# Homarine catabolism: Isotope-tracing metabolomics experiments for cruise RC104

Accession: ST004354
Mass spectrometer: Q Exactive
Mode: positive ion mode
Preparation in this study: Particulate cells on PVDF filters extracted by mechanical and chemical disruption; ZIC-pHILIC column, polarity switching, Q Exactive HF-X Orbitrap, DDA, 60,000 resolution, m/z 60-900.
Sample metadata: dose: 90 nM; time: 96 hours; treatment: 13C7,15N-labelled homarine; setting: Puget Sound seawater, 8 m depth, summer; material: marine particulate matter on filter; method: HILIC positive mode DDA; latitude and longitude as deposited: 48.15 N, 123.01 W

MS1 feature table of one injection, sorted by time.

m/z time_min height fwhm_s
358.233 5.44 9.2e3 158
215.088 5.44 8.0e3 18
129.066 5.47 2.2e4 51
213.146 5.49 1.2e4 27
303.145 5.49 1.1e4 69
172.883 5.49 1.0e4 57
184.042 5.49 8.5e3 28
84.058 5.51 4.7e4 12
521.358 5.51 9.0e3 13
138.083 5.56 1.5e4 15
242.222 5.56 9.5e3 24
147.983 5.56 8.7e3 187
137.636 5.59 2.4e4 7
138.475 5.59 2.3e4 8
237.196 5.59 8.2e3 119
400.243 5.59 8.0e3 106
83.257 5.59 7.7e3 17
211.107 5.61 1.2e4 12
306.165 5.61 1.0e4 34
167.154 5.61 9.4e3 7
240.170 5.61 9.0e3 182
187.144 5.61 8.6e3 156
170.129 5.61 8.4e3 154
267.171 5.61 8.3e3 12
89.060 5.61 8.1e3 11
224.095 5.61 7.8e3 9
148.993 5.63 3.7e4 69
288.289 5.63 1.8e4 42
195.123 5.63 1.4e4 19
197.128 5.63 1.0e4 28
135.101 5.63 9.0e3 85
142.062 5.65 5.4e4 8
84.058 5.65 5.3e4 8
228.232 5.65 1.6e4 42
226.180 5.65 1.4e4 45
190.101 5.65 1.1e4 48
242.157 5.65 9.1e3 5
216.020 5.67 1.3e4 12
158.096 5.67 1.3e4 11
215.089 5.67 1.2e4 14
